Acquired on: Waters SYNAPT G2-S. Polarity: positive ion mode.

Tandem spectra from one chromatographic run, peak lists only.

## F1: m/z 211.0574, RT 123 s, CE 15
strong (>30%): 211.0582
medium (5-30%): 100.9656 100.9892 106.8482 113.1069 119.0376 128.0611 135.0629 135.0807 146.0967 146.9227 155.0907 159.9219 160.0065 164.1041 173.1574 181.2153 186.1562

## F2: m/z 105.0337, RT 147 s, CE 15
strong (>30%): 105.0340

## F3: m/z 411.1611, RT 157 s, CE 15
strong (>30%): 235.1300
medium (5-30%): 153.0219 236.1326 241.0742 411.1602

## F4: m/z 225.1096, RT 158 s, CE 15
strong (>30%): 118.1552 225.1097
medium (5-30%): 107.0503 107.0614 121.1021 129.0670 149.0939 151.0082 154.9767 164.1248 168.9930 178.0636 183.0303 185.0607 197.1071 209.0366 210.0782 214.0693

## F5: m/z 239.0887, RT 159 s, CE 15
strong (>30%): 101.0375 103.0556 119.0615 126.0538 127.0525 128.0463 134.0965 136.0391 137.0043 143.0088 144.0849 152.9118 165.0654 165.0776 179.9149 187.1204 193.0897 208.2617

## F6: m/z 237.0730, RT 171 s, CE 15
strong (>30%): 108.0784 108.9594 116.0569 118.0649 120.9531 121.0985 131.0712 133.9111 135.0809 150.9141 158.0125 158.0772 178.0594 178.0869 190.1220 198.0644 202.1625 221.0839

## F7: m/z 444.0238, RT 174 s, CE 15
strong (>30%): 176.9634 203.9742 312.9785 323.9946 340.9967
medium (5-30%): 176.9878 192.9584 204.9792 221.9843 242.0022 249.9803 266.9742 267.9825 279.0060 324.9993 329.9815 368.9925 387.0030

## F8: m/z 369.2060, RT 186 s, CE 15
strong (>30%): 369.2050
medium (5-30%): 122.0614 129.0063 133.0636 133.1017 147.0453 151.0780 180.9258 191.1047 192.0777 215.0586 231.0322 247.1645 264.0375 270.1462 307.0842 319.0982 329.1154

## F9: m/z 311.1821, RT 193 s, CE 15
strong (>30%): 133.1024 134.0595 144.1005 172.0062 209.8722 311.1789
medium (5-30%): 117.0526 130.0647 145.0523 145.0784 170.0640 178.0763 194.1070 205.0043 205.1028 209.9863 210.8803 311.1855

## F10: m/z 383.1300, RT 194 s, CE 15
strong (>30%): 163.1144 207.0982 209.1124
medium (5-30%): 105.0642 143.0878 186.0251 191.1449 208.1040 210.1186 232.0972 240.9750 241.9669 251.0832 284.0405 304.0475 306.3013 314.8749 369.1664

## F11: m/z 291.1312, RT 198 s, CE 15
strong (>30%): 107.0848 115.0563 117.0728 133.0991 136.9685 142.0746 143.0863 145.1060 151.0487 170.8215 173.0038 175.0087 193.1007 207.0326 218.0592 233.0961 252.0496 275.8810

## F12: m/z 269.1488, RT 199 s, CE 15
strong (>30%): 118.0772 119.0830 121.0662 130.0521 130.0659 159.1186 163.9591 169.0763 187.1095 192.9107 207.0701 211.1185 215.1194 217.1976 224.1459 240.9854 241.0730 253.0994

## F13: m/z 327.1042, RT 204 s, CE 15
strong (>30%): 141.0187 151.0746 153.0578 199.0179 199.0224 209.8698 209.8748 229.8826 279.9613
medium (5-30%): 114.0324 177.1283 178.9101 185.0538 215.0053 227.8838 229.8686 268.9558 289.1557

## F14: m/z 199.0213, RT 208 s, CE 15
strong (>30%): 100.9540 106.0678 113.0580 115.0525 130.0422 140.9892 142.0769 143.0866 145.1015 146.0565 152.0357 152.9925 158.0469 159.0771 181.0915 187.0458 187.0509

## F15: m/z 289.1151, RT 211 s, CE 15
strong (>30%): 107.9667 130.0665 133.9815 145.9807 160.0495 162.0157 177.9731 186.9945 191.9890
medium (5-30%): 178.0081 180.0207 184.9951 189.0762 190.0105 191.0875 229.0710 231.8685 265.0454

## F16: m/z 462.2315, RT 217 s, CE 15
strong (>30%): 462.2354
medium (5-30%): 110.8543 141.0232 207.2117 227.1298 250.8770 286.2034 287.0527 320.1342 341.1520 391.7673 399.1665 421.1502 428.1623 432.7413 444.2184 446.1537 458.1343

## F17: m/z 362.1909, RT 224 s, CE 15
strong (>30%): 117.0715 122.0276 125.0973 133.0999 161.0994 164.9924 203.0735 220.0890 223.0773 225.0360 241.0287 244.0982 249.0193 251.7834 275.0533 283.0011 343.0643 347.0267

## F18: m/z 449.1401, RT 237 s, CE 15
strong (>30%): 273.1085 449.1396
medium (5-30%): 154.0206 273.0765 274.1124 275.1153 275.1632
weak (<5%): 199.0224

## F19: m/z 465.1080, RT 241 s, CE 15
strong (>30%): 135.0127 135.0798 140.0693 147.0435 164.0710 169.0976 189.0203 226.1068 250.1524 252.1116 293.1367 293.1674 311.0831 316.1206 348.1666 395.7129 406.1540 407.9574

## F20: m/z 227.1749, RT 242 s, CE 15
strong (>30%): 101.0230 130.9101 133.1006 142.0772 151.9257 152.9318 153.0679 157.0647 158.0489 173.1300 181.1020 183.9973 187.9895 189.0578 192.9318 194.0968 197.1073
medium (5-30%): 167.0872

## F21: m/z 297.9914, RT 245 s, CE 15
strong (>30%): 129.8826 132.9040 136.9285 155.8697 157.0867 168.9839 169.0765 174.8757 176.9628 193.8425 196.0690 208.8128 212.0050 214.8277 242.9903 257.0554 265.8530 269.7622

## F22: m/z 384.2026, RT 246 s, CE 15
strong (>30%): 237.2668
medium (5-30%): 107.0153 120.9339 135.0821 135.1509 170.9965 171.8582 171.9792 175.1069 209.1168 211.9543 220.9437 285.0706 304.9596 306.0814 308.0402 319.1055 384.2034

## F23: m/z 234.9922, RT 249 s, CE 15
strong (>30%): 105.0336 132.9023 134.8907 151.9243 168.9261 209.0851 217.1581
medium (5-30%): 113.9634 131.0814 132.9059 135.0468 135.8928 147.9114 154.9029 166.9243 177.1248 185.9264 193.9346

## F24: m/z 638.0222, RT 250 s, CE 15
strong (>30%): 127.0866 214.0827 341.1701 439.7452 442.4719 445.3982 584.3443 632.0260
medium (5-30%): 116.0716 155.0838 159.1132 304.0393 307.2137 362.4486 462.2466 465.0656 486.2974 498.2746

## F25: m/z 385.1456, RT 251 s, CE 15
strong (>30%): 102.9812 106.0667 121.0668 141.0137 151.1085 180.1007 221.0041 227.0575 245.8874 247.0727 273.0974 277.0292 315.0959 343.1380 346.9711 358.2259 361.1386 370.1090

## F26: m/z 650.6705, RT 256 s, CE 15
strong (>30%): 313.1245 333.1524 338.1714 401.7616 473.2100 587.8439 606.2965 626.2348 626.6555 626.8206 628.6476 638.6562 640.6693 641.3390 644.6605 644.9905 645.6572 650.6611

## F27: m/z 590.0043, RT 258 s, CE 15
strong (>30%): 106.0775 209.0535 297.9771 299.2267 307.0654 316.1028 357.1771 383.7376 385.2508 390.0406 419.3816 443.3231 485.8598 500.8742 519.5250 519.7760 575.9925 578.6418

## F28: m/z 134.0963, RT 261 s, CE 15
strong (>30%): 133.1049

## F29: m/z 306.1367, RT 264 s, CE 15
strong (>30%): 100.0194 121.1010 131.0842 149.0964 209.8699 209.8748 250.9003
medium (5-30%): 113.0595 121.0646 126.0915 131.0886 132.0935 146.0256 185.1227 190.1161 198.0810 262.1637 266.9757

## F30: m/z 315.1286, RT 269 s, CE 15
strong (>30%): 123.0449 124.0488 133.0998 143.0899 144.8673 170.0928 174.0171 212.0437 222.0953 231.0700 249.0165 256.1197 257.1552 315.1288
medium (5-30%): 128.0634 137.9608 213.8797 271.1417

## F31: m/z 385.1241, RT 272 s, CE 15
strong (>30%): 105.0686 107.0827 113.9616 120.0408 121.0275 123.0108 126.9703 152.9890 165.1648 181.0360 221.0840 235.0940 246.1452 284.8280 297.1041 301.1127 306.0567 307.8449

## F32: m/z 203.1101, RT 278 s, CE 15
strong (>30%): 101.0112 104.0740 112.9541 116.9774 120.0506 122.0152 129.0697 132.0565 136.9857 143.0845 152.9486 163.1039 164.9867 166.0620 166.1211 172.1524 176.0917 199.9098

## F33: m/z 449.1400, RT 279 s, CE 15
strong (>30%): 120.9574 174.1042 257.1101 263.0774 264.0560 273.1025 273.1114 274.1151 274.1420 275.1187 275.1554 276.1271 277.1730 291.8717 326.7986 360.8214 371.9402 422.4133

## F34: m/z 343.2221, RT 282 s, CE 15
strong (>30%): 134.0966 217.1878 343.2189 343.2271
medium (5-30%): 105.0720 112.0394 127.0969 144.0983 144.1056 148.0311 156.9678 176.8278 182.1158 210.8896 245.1488 245.2888 264.9801 297.1357

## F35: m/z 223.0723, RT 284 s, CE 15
strong (>30%): 111.0311 111.0547 119.0852 120.0515 126.9457 132.9042 141.9417 142.0799 144.1375 147.1157 149.9070 161.0949 165.9941 166.0026 167.9203 185.0395 191.0333 196.1052

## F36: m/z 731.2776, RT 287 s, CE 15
strong (>30%): 385.1151 555.2481 731.2765
medium (5-30%): 110.9749 126.9698 152.9853 191.0747 209.0855 269.1035 269.1089 281.1070 297.1010 298.1041 325.0988 341.1283 349.0959 386.1226 556.2498

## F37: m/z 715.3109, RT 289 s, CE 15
strong (>30%): 369.1523
medium (5-30%): 193.1198 199.0187 273.9606 331.3296 369.0326 370.1579 392.1387 438.9622 443.1390 481.8730 584.9647
weak (<5%): 214.8762 285.9129 289.1272 370.1465 385.1163 471.0214

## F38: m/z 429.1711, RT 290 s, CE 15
strong (>30%): 253.1423
medium (5-30%): 103.9337 130.8336 148.0080 154.9304 160.0766 205.9875 216.7661 221.7735 254.1438 278.7578 296.8590 349.2978 391.1304 394.9528 401.2126 411.0434 429.1718

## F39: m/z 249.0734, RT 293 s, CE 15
strong (>30%): 132.9029 147.9115 149.9063 150.9143 167.9173 190.9347
medium (5-30%): 118.9507 123.0465 133.9114 138.0527 142.1669 149.9117 174.9655 176.0659 191.9352 195.8451 208.1263 208.9434

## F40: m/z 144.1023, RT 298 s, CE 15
strong (>30%): 128.1601 133.9836 138.1336 144.0996
medium (5-30%): 104.0390 116.0307

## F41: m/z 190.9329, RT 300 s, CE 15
strong (>30%): 105.0709 107.0471 107.0516 107.0833 118.9842 124.9687 130.0636 131.0625 136.0470 152.0683 155.0896

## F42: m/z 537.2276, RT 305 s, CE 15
strong (>30%): 184.0530 191.9527 265.8996 343.1870 343.1991 361.1999 361.2079 364.1796 372.9304 383.3111 414.7440 491.2383
medium (5-30%): 197.0120 243.0847 256.1335 305.9536 350.0666 368.1075

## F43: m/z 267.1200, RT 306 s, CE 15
strong (>30%): 122.1389 131.0840 140.0771 152.0549 156.8912 161.8559 173.1685 177.0560 183.0301 193.0170 201.0294 203.1018 207.7985 222.1712 229.0581 229.8821 253.8039 267.1202

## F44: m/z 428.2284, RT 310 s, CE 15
strong (>30%): 428.2262
medium (5-30%): 126.9708 145.8770 229.7747 253.1431 276.0591 301.1125 304.0761 305.7148 306.1027 309.9005 325.0352 325.2540 348.6736 351.1107 355.8148 420.9364 424.0636

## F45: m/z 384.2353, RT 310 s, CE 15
strong (>30%): 111.9778 253.1446 277.1092 384.2346
medium (5-30%): 122.0696 135.9792 151.0097 211.1717 232.1233 235.8721 255.8747 272.7922 311.0823 311.9230 332.1224 335.7182 339.1331 367.1289

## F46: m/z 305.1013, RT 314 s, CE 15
strong (>30%): 147.0446 180.1005 203.0344
medium (5-30%): 120.0809 124.0736 131.0485 138.0909 138.0957 155.1599 162.0883 167.0909 187.1413 199.0818 200.1440 204.0362 209.8724 245.1669 264.8813

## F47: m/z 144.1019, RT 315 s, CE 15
strong (>30%): 144.1016
medium (5-30%): 128.0661

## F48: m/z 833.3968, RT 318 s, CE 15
strong (>30%): 200.2180 218.0091 278.9023 316.9104 340.0793 381.7588 408.6642 468.4726 507.9917 522.1248 548.4996 649.9302 667.7037 668.7955 737.0809 747.0302 747.1750 814.8682

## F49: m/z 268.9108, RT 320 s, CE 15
strong (>30%): 108.0829 127.0525 130.0507 130.9138 132.9025 133.9113 145.0679 145.0970 149.0973 150.9186 151.9120 159.0819 165.0654 167.9203 195.0721 228.8859 242.0612 254.8735

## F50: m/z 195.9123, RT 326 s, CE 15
strong (>30%): 100.8729 101.0376 106.0387 115.9679 132.9790 133.0519 133.9803 135.0774 136.1355 138.9634 145.8125 153.0048 160.9396 163.0090 166.0760 181.0102 189.2091 193.9388

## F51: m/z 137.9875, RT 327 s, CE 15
strong (>30%): 137.0558

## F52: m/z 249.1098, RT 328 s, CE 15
strong (>30%): 132.9041 149.9059 150.9157
medium (5-30%): 124.9027 151.9154 151.9254 165.0721 165.0910 167.9178 169.0607 170.0073 172.9241 190.9311
weak (<5%): 129.0647 208.9413 231.1032 236.0962

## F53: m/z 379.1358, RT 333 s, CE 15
strong (>30%): 115.0573 133.9812 145.0889 150.0584 161.0693 178.0079 202.1359 206.0032 216.0801 217.1589 246.0244 274.0642 277.0724 379.1303 379.1406
medium (5-30%): 172.0145 175.1496 203.9965

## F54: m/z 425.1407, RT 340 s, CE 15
strong (>30%): 101.8696 105.0709 117.0706 143.0851 144.9497 149.1327 199.0256 223.9758 225.0815 249.1097 251.1615 271.7865 293.0067 305.0074 329.8058 365.1216 382.0571 417.3606

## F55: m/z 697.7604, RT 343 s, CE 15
strong (>30%): 284.9247 467.9102 697.7552
medium (5-30%): 111.1228 154.0520 311.0037 337.1339 338.9664 386.3783 402.1985 402.4896 413.8459 416.9567 422.4970 483.8576 635.3985 644.3143 669.2542

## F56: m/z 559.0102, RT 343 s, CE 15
strong (>30%): 120.0780 309.1088 319.1255 337.0796 337.7943 355.0552 366.8126 378.0818 383.1765 383.1868 384.0319 413.7715 415.8785 436.1578 473.7812 484.4483 486.8749 535.5552

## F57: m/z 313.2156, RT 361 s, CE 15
strong (>30%): 105.0687 121.0622 122.0956 126.9385 133.0898 142.0773 149.0966 159.0488 162.0503 168.1045 173.0957 177.0414 209.1316 217.0503 225.1639 237.1628 270.1388 273.1156

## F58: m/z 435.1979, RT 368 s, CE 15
strong (>30%): 229.1038 262.1804 297.0758 329.0636 359.1102 435.2008
medium (5-30%): 107.0493 133.0642 142.9487 146.0672 146.0752 187.1506 241.1204 249.8356 252.0415 309.1622 315.0860 417.1848

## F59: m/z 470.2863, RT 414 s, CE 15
strong (>30%): 470.2870
medium (5-30%): 112.9978 133.0986 144.9595 211.9565 228.1439 229.9685 231.9290 262.9948 278.0956 293.2099 295.1349 297.1446 297.2056 314.9857 316.9825 363.1956 414.7875

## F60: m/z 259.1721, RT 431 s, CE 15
strong (>30%): 115.0537 129.0612 131.0842 135.1173 140.8917 144.0875 147.1168 153.0733 154.9329 156.0934 172.8560 177.0643 185.0959 189.0566 194.0901 214.0692 216.0885 244.0095

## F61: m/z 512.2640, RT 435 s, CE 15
strong (>30%): 337.2344
medium (5-30%): 338.2383 470.2849 471.2877

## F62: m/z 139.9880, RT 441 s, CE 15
strong (>30%): 114.1530 128.0626 129.0576

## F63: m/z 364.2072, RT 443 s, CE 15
strong (>30%): 119.0846 128.0620 142.0746 144.0931 159.1154 167.1071 169.1010 188.9203 223.1130 234.1163 240.2285 241.0365 272.9158 276.2224 283.0388 292.2339 307.2695 320.2072

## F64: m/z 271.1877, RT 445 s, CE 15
strong (>30%): 271.1881
medium (5-30%): 107.0856 109.1011 126.1055 143.8253 147.1181 148.9218 153.0725 158.0964 161.8808 173.0912 174.0531 176.9970 197.0625 215.1866 234.0721 252.2869 256.2099

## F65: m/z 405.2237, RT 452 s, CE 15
strong (>30%): 387.2128 388.2107 405.2209
medium (5-30%): 115.9968 123.0459 134.0585 151.0643 156.0639 174.0560 176.0104 200.0396 240.9321 251.8283 264.1856 266.1953 307.8188 323.0727 387.2245

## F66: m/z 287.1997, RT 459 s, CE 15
strong (>30%): 117.0683 123.1141 135.0443 143.0490 143.9766 153.0697 155.0789 156.8895 158.0930 161.1316 182.0570 184.1185 184.8860 201.0536 217.1211 242.1304 245.0835 246.9065

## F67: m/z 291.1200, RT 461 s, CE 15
strong (>30%): 107.0629 112.0294 136.0848 151.0430 151.1208 165.0032 170.1012 199.0392 209.9432 218.0859 228.1190 254.1405 278.0962
medium (5-30%): 127.0368 167.8626 171.1500 203.1420 222.1787

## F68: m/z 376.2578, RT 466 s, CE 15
strong (>30%): 126.0542 128.0612 140.9577 155.0010 157.8988 184.8919 195.1176 262.1052 303.1852 337.2380

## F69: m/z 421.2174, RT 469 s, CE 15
strong (>30%): 137.0090 187.0158 199.0211 206.0998 218.7583 236.8094 237.1901 281.9775 284.0873 291.9460 308.3687 332.6655 337.7774 349.7543 395.3992 395.4870 398.4525 404.0793

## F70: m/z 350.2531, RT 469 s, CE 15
strong (>30%): 115.0932 115.0979 171.1198 172.0885 172.1151 189.1544 203.1047 217.0598 229.1096 246.7387 248.9959 252.8734 268.1185 271.2901 304.6887 311.6723 317.9150 338.8126

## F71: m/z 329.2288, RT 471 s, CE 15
strong (>30%): 329.2256 329.2315
medium (5-30%): 113.9651 137.9788 156.8266 160.0778 162.8790 175.0145 185.9572 200.8273 229.8743 235.8483 241.2153 247.8649 267.8304

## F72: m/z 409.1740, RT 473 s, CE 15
strong (>30%): 131.8481 158.1065 162.9979 170.9358 207.2086 217.0954 236.7734 283.2074 291.0100 363.0448 373.2674 393.2735 409.1766
medium (5-30%): 103.0532 158.9757 214.8630 371.1601 371.8727

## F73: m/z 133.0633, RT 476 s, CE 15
strong (>30%): 127.9628

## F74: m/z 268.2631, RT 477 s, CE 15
strong (>30%): 268.2643
medium (5-30%): 115.0568 137.9971 152.9778 156.0695 180.0474 186.8463 189.2410 225.2795 234.1505 243.9931
weak (<5%): 110.8405 191.0876 195.2246 245.9804 248.0301 251.7764 253.0818
